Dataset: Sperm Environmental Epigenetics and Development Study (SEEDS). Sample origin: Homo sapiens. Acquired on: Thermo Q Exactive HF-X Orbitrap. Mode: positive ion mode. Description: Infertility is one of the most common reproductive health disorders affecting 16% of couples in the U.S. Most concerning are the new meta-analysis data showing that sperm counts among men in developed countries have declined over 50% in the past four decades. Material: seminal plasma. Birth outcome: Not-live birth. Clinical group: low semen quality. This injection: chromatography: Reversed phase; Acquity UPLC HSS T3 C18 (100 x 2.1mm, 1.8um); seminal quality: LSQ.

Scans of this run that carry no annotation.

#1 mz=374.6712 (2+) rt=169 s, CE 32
110.0714 100
111.0745 4
138.0663 6
178.1333 11
223.1552 26
242.0739 4
251.1501 18
324.1271 3
355.1596 5
366.1561 6
370.1330 8
374.6709 82
453.1715 3
483.2198 6
498.1924 26
499.1968 4
611.2739 15

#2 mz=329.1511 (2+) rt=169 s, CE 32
60.0450 4
60.0558 8
70.0653 13
102.0552 3
106.0500 6
110.0714 100
111.0749 4
112.0870 7
157.1087 3
225.0982 4
241.1300 10
254.1197 4
258.1559 4
262.6324 32
263.1341 7
269.1250 3
276.6297 19
277.1307 5
285.6352 12
286.1484 11
320.1459 26
320.6457 9
329.1511 58
387.1985 15
415.1935 19

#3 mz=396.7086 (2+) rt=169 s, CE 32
72.0809 48
84.0445 45
84.0808 36
86.0964 56
88.0392 10
101.0711 19
102.0545 21
106.0501 10
110.0717 26
129.1023 100
130.0500 15
130.1059 21
134.0449 10
136.0766 13
147.0761 36
157.1003 8
173.1269 8
181.0612 16
199.0719 13
223.1086 19
226.1218 8
227.0657 15
239.1512 13
240.1363 24
241.1387 14
262.1415 18
263.1432 10
337.1528 24
338.1538 19
355.1650 20
356.1637 18
372.1865 14
373.1791 29
374.1766 25
390.2002 10
391.2029 10

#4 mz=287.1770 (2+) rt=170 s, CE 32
52.9002 2
60.0559 2
70.0655 10
71.0492 2
71.7894 2
84.0445 13
86.0964 12
102.0542 4
112.0869 6
115.0858 4
129.0656 3
154.0612 3
166.1151 4
175.1190 8
181.0966 3
192.1069 2
193.1310 2
209.0907 4
213.1153 3
221.6320 11
222.1227 6
222.6560 8
225.6449 8
230.6355 66
230.6869 3
231.1361 12
248.6473 7
257.6524 3
269.1275 2
271.1811 3
278.1723 9
278.6667 6
279.1620 3
287.1769 100
304.1584 2
314.1962 3

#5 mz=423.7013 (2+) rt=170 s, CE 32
72.0808 28
84.0446 34
84.0809 27
87.0554 7
88.0395 5
96.0444 12
101.0706 15
102.0552 32
110.0717 16
124.0395 19
129.1025 63
134.0454 13
141.0661 67
142.0499 6
152.0820 10
159.0766 100
187.0717 63
226.1180 12
228.1325 5
239.1497 18
240.1340 28
247.1550 7
254.1128 5
262.1404 33
272.1247 6
331.1658 12
337.1497 7
355.1615 10
372.1875 12
373.1721 18
390.2004 12
406.2053 8
415.1877 8
546.2896 10
660.3243 7
661.3160 33

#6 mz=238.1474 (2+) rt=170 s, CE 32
56.0499 13
74.0601 46
84.0445 28
84.0809 31
86.0965 100
87.0559 6
88.0391 4
129.1023 55
132.1015 12
133.0606 4
191.0816 4
194.1298 4
197.6260 4
198.1229 3
206.1397 5
206.6323 7
208.1083 7
209.0933 3
212.1401 10
215.1444 5
215.6373 8
226.1186 7
229.1210 3
230.1504 23
243.1459 3
246.1450 5
261.1559 4
271.1416 6
281.1867 4
326.1834 6
327.1700 4
329.2183 5
339.2039 4
344.1918 19
345.1844 5
374.2408 16

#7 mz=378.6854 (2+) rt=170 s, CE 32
60.0447 3
70.0651 3
72.0809 18
84.0446 4
102.0546 4
106.0495 5
110.0715 85
111.0737 3
156.0768 3
225.0986 4
231.0981 3
239.1510 16
241.1291 4
243.1088 3
256.1766 6
303.1634 3
312.1666 47
312.6688 11
326.1641 20
326.6649 5
335.1689 12
335.6664 4
357.2271 5
369.6794 31
370.1778 11
378.6857 100
385.2200 4
486.2657 11
514.2638 12

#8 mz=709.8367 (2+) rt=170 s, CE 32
101.0716 2
105.0660 16
110.0715 15
129.1024 10
130.0866 2
136.0770 2
147.1142 2
164.0350 3
167.0933 4
181.0610 6
183.0772 2
195.0869 4
199.0707 3
200.1030 3
216.0981 20
226.1197 2
261.1568 5
266.1628 3
287.1357 4
288.1445 2
329.1505 2
372.1903 3
390.2011 2
518.2989 3
544.2394 2
602.2929 4
645.7889 2
700.8357 7
701.3247 8
701.8225 2
709.8389 100
712.3839 3
875.4405 4
1004.4758 3
1132.5502 2
1203.6063 3

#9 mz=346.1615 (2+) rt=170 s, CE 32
84.0444 66
84.0808 5
86.0964 12
88.0390 5
99.0553 4
101.0702 5
102.0549 6
110.0714 100
129.0660 9
129.1020 7
130.0501 29
138.0662 6
153.0662 5
178.1344 12
181.0607 4
195.0789 4
203.6140 17
223.1552 35
240.0984 5
241.0819 32
251.1501 39
258.1103 5
281.6395 6
282.1281 4
290.1610 13
293.0793 5
308.1708 6
310.1034 23
323.6528 7
327.1316 7
337.6488 21
338.1516 4
346.1622 27
365.1925 18
406.2195 4
434.2079 11

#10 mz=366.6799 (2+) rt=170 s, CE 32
60.0450 6
70.0290 10
70.0654 24
72.0808 37
84.0445 56
84.0810 24
86.0966 10
88.0394 6
96.0448 12
101.0712 24
102.0551 41
110.0712 25
116.0711 15
124.0392 18
129.0669 6
129.1024 35
130.0503 11
130.0863 13
138.0560 9
141.0662 73
147.1132 20
159.0767 100
187.0717 59
227.0664 6
240.1343 9
257.1615 13
258.1465 28
272.1265 10
275.1729 13
307.1662 13
348.1771 7
349.1612 10
357.6765 7
431.2625 20
546.2897 44
547.2920 10

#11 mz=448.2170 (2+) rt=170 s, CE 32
70.0291 6
84.0445 21
84.0808 15
86.0965 6
88.0394 24
101.0711 6
102.0559 7
110.0715 22
129.0666 5
129.1020 11
130.0510 8
133.0609 47
136.0758 26
147.0766 18
181.0614 5
187.1080 19
209.0553 5
215.1036 9
217.0831 9
226.0835 5
227.0662 11
232.1414 8
234.1084 39
244.0923 23
360.2396 9
381.6948 8
382.1913 20
390.7023 9
395.2033 10
408.7058 7
439.2018 7
439.7035 7
448.2161 100
523.2975 16
524.2507 7
652.3428 17

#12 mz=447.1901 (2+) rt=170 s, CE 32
70.0291 3
72.0806 4
84.0445 10
84.0807 8
86.0966 7
87.0553 4
88.0393 5
101.0712 3
102.0550 7
106.0498 4
110.0715 34
112.0868 3
128.0319 9
129.1023 8
187.1074 5
187.1429 4
195.0797 3
199.0725 3
217.0826 3
249.0974 3
265.0912 3
380.6709 4
389.6760 19
390.1822 3
394.6673 10
395.1707 5
419.9539 3
438.1850 6
438.6797 6
439.1810 3
447.1908 100
509.5866 3
525.2401 4
629.2893 3
756.3644 3
871.3815 4

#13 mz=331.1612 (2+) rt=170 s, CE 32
70.0290 9
70.0652 20
72.0809 48
84.0445 82
84.0808 11
102.0551 63
110.0715 12
112.0869 21
115.0863 11
129.1028 27
130.0500 31
138.0919 10
148.0597 17
157.1086 18
169.0582 8
183.1130 100
184.1128 8
201.1232 9
211.1071 25
226.1180 12
234.6325 8
239.1511 14
240.1363 9
241.0828 8
248.6314 8
290.1498 9
304.1463 15
339.2121 8
367.2090 37
373.1735 10
397.1829 37
415.1953 10
433.2041 22
468.2568 21
496.2524 31
497.2528 9

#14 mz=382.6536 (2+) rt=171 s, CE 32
60.0444 8
70.0286 13
72.0810 14
83.0601 8
84.0445 79
84.0808 22
86.0962 9
88.0392 19
101.0709 23
102.0551 18
110.0716 98
111.0742 8
129.0661 7
129.1026 26
130.0495 18
136.0753 26
140.0700 8
195.0815 8
209.1390 10
216.5851 12
222.5889 7
230.5839 8
231.5905 11
245.5882 8
280.6164 23
295.6225 36
296.1163 15
309.6181 20
318.6232 28
345.1333 8
360.1433 39
360.6412 9
373.1719 7
374.1390 27
374.6423 9
382.6538 100

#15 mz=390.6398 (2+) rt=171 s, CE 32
83.0603 4
84.0444 15
84.0809 9
101.0709 8
110.0716 21
112.0507 100
129.1022 16
136.0760 4
147.0761 4
149.0234 10
196.0629 9
224.5730 6
239.1502 3
240.1357 4
244.0871 7
247.0828 5
253.0815 4
288.6042 18
289.1034 6
294.6012 8
295.1031 5
302.6004 10
303.1033 5
303.6064 12
308.6050 4
317.6064 4
323.0782 4
324.1237 6
330.1210 6
330.6260 3
339.1272 26
339.6288 9
373.1777 4
382.1281 7
390.6432 9
476.1302 3

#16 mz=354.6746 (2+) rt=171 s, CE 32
56.1100 10
60.0444 14
84.0446 92
84.0815 28
91.6911 11
101.0708 13
102.0550 15
110.0715 100
121.3560 11
129.0656 19
129.1033 18
130.0513 28
136.0759 22
137.8550 13
144.6402 12
216.0967 15
221.1037 17
223.1571 38
241.0835 35
249.0999 18
251.1503 40
301.6387 11
337.6470 19
346.1584 12
348.2851 11

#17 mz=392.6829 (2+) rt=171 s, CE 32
70.0650 5
72.0808 14
84.0445 8
84.0807 5
88.0392 5
102.0546 4
110.0714 75
112.0870 6
115.0858 4
127.0873 3
129.1026 3
149.0230 4
156.0771 47
157.0804 3
187.1080 21
221.1022 3
235.1883 3
239.1500 5
241.1294 5
249.0977 3
267.1076 4
285.1187 3
312.1657 4
335.1703 32
335.6663 9
369.6801 6
370.1797 4
371.2015 4
384.1724 5
392.6832 100
416.1779 3
486.2731 6
500.2411 3
514.2678 4
601.2986 5
629.2867 5

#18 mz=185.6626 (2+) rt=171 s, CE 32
58.0654 6
70.0652 13
84.0446 19
84.0809 9
85.0285 7
85.0760 19
86.0965 7
98.0599 5
98.5946 5
102.0554 6
112.1122 100
113.1156 4
126.0551 61
129.1388 24
130.1236 7
138.0552 29
144.0656 22
144.9978 4
156.1494 3
157.0985 9
158.1179 76
159.1218 4
168.0648 11
171.9961 4
177.1498 4
213.2080 5
313.2585 4

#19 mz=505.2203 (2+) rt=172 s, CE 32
72.0809 100
84.0446 11
84.0807 13
87.0552 5
101.0712 6
102.0553 5
110.0714 36
129.1024 24
130.0505 5
141.0658 12
159.0767 19
169.0974 12
187.0712 12
187.1084 15
215.1024 19
247.0712 7
253.0913 8
433.8702 11
434.2102 6
457.1984 10
463.1994 14
472.2165 10
472.5490 6
478.2059 8
499.5682 7
500.2517 16
500.7520 7
557.7646 6
614.7892 10
641.8017 5
650.3066 29
650.8071 20
699.3082 7
707.8212 41
708.3174 27
708.7930 5

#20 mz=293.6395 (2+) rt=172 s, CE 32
84.0445 6
86.0964 13
132.1020 8
136.0758 20
158.1190 4
164.1073 3
165.0543 9
182.0812 19
182.1177 4
198.1127 3
200.1285 9
210.1133 12
212.1284 15
228.1236 20
230.1389 38
246.1337 16
247.1073 15
248.1502 8
258.1338 41
276.1443 100

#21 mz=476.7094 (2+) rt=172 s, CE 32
72.0809 50
84.0445 48
84.0808 42
86.0963 8
101.0712 20
102.0549 20
110.0717 46
129.1024 100
130.1058 17
181.0608 16
187.1444 16
199.0712 13
210.1153 21
226.1235 13
227.0667 23
230.1541 14
231.1528 15
255.1329 7
337.1516 48
345.1902 7
348.1528 7
355.1611 36
366.1660 8
383.1622 13
388.1742 8
406.1913 11
424.1929 8
449.6983 7
467.7050 9
498.2145 8
499.2041 8
516.2303 8
517.2191 11
534.2433 26
535.2350 8
552.2490 10

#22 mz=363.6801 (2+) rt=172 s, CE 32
70.0657 6
84.0445 100
85.0479 5
86.0968 10
101.0713 25
102.0547 16
110.0716 88
111.0745 6
129.0663 14
130.0500 80
138.0656 5
147.0768 87
178.1336 13
203.6139 6
223.1560 47
224.1602 5
240.0977 5
241.0827 28
251.1505 53
252.1529 5
258.1096 12
281.6388 16
290.1618 12
310.1037 9
323.6515 9
327.1347 6
337.6472 14
346.1668 18
346.6601 12
365.1976 19
434.2135 19
451.2394 9
452.2228 19
469.2517 10
562.2679 6
580.2859 13

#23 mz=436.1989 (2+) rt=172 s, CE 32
70.0653 6
72.0813 7
83.0607 4
84.0445 3
88.0391 3
102.0547 4
110.0715 100
112.0866 5
115.0865 4
164.1182 3
187.1079 14
209.1410 4
225.0992 3
239.1510 4
241.1277 4
243.1097 4
312.1678 8
326.1627 4
369.6799 24
370.1780 8
371.2069 3
378.6851 17
379.1853 5
383.6771 14
384.1806 3
392.6799 6
413.6870 3
427.1919 16
427.6931 7
436.1989 90
514.2618 4
601.3017 5
629.2941 8

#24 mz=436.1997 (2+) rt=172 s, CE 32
70.0654 4
72.0810 7
83.0606 4
88.0394 4
102.0550 3
110.0714 100
111.0745 5
112.0868 3
164.1197 3
187.1076 14
209.1391 7
215.1033 4
225.0986 4
241.1308 3
312.1655 6
369.6799 26
370.1808 11
371.2039 4
378.6831 13
379.1879 5
383.6765 14
384.1821 6
392.6896 6
427.1932 15
427.6903 6
436.1983 72
486.2638 4
500.2446 4
519.2523 3
601.2935 4
629.2896 8
630.2767 3

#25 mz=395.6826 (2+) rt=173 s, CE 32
60.0446 6
72.0809 49
84.0444 47
84.0809 27
88.0399 11
101.0711 20
102.0550 22
110.0717 8
129.1024 100
130.1059 6
134.0454 14
136.0757 5
139.0515 5
157.0970 6
181.0605 22
199.0712 16
209.0541 5
217.0828 5
222.1246 6
226.1212 14
227.0655 22
239.1508 19
240.1346 32
245.1169 5
257.1612 6
262.1396 38
273.6469 5
337.1506 50
338.1510 7
355.1614 35
372.1876 21
373.1724 47
374.1753 5
383.1575 10
390.1981 22
546.2885 13

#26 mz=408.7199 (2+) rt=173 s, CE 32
70.0652 7
84.0444 17
86.0964 13
87.0552 3
102.0549 11
112.0871 7
115.0865 5
133.0608 6
195.0764 3
231.0966 2
241.0837 4
254.1629 2
268.6336 2
271.1619 6
279.6775 5
286.1511 9
290.1663 3
295.1562 6
299.6913 2
328.6957 3
335.6853 6
342.6950 4
343.1913 3
344.1978 7
351.6983 16
352.2016 5
355.2096 2
364.2136 9
391.1991 7
391.6958 7
399.7168 6
400.2067 64
400.7079 19
408.7198 100
414.2068 2
536.2582 4

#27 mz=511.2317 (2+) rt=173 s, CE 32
112.0871 5
125.0704 6
143.0816 4
155.0816 3
171.0754 4
173.0927 9
175.1189 12
183.0760 5
201.0863 4
331.2191 4
432.7121 5
474.2314 30
474.7329 11
480.2317 4
489.2361 100
489.7370 36

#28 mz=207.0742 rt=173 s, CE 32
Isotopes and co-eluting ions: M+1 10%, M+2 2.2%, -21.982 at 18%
65.9318 1
70.0649 2
84.0441 3
84.0806 1
84.9595 2
90.0337 1
98.9752 1
104.1069 3
110.0711 1
128.9581 1
146.9673 3
146.9953 2
160.9474 1
161.0119 2
164.9072 1
164.9783 1
165.0077 2
174.9900 2
178.9579 2
179.0235 1
189.0069 2
189.0947 1
192.9716 2
207.0736 100

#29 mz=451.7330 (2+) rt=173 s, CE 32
70.0288 5
72.0809 5
84.0446 22
84.0810 27
86.0964 12
102.0548 17
110.0716 100
124.0400 8
129.1025 22
138.0668 5
141.0657 23
155.0944 10
159.0769 28
187.0725 20
223.1573 9
251.1517 11
266.1276 6
291.6029 7
300.6109 5
311.0813 6
312.0696 6
358.1227 18
358.6234 6
384.6288 11
385.1384 6
393.6403 7
409.7114 24
410.2143 8
424.7287 15
425.2155 9
433.1478 6
433.7339 15
434.2354 11
442.1500 12
442.7401 32
443.2447 9

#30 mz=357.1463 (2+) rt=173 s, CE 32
60.0448 4
70.0290 16
70.0654 100
72.0807 13
84.0443 22
84.0809 34
86.0965 20
87.0557 5
88.0394 29
102.0546 8
106.0496 10
110.0714 58
112.0875 7
112.1131 5
116.0705 67
129.1026 46
136.0774 7
139.0532 5
159.0754 7
167.0931 8
195.0845 9
196.0590 6
221.1004 5
226.1257 6
228.1714 6
255.1089 11
272.1338 10
332.8984 6
337.1551 5
347.6732 6
386.1901 5
387.1657 9
431.5325 6
484.1749 7
598.2208 8
599.2083 13
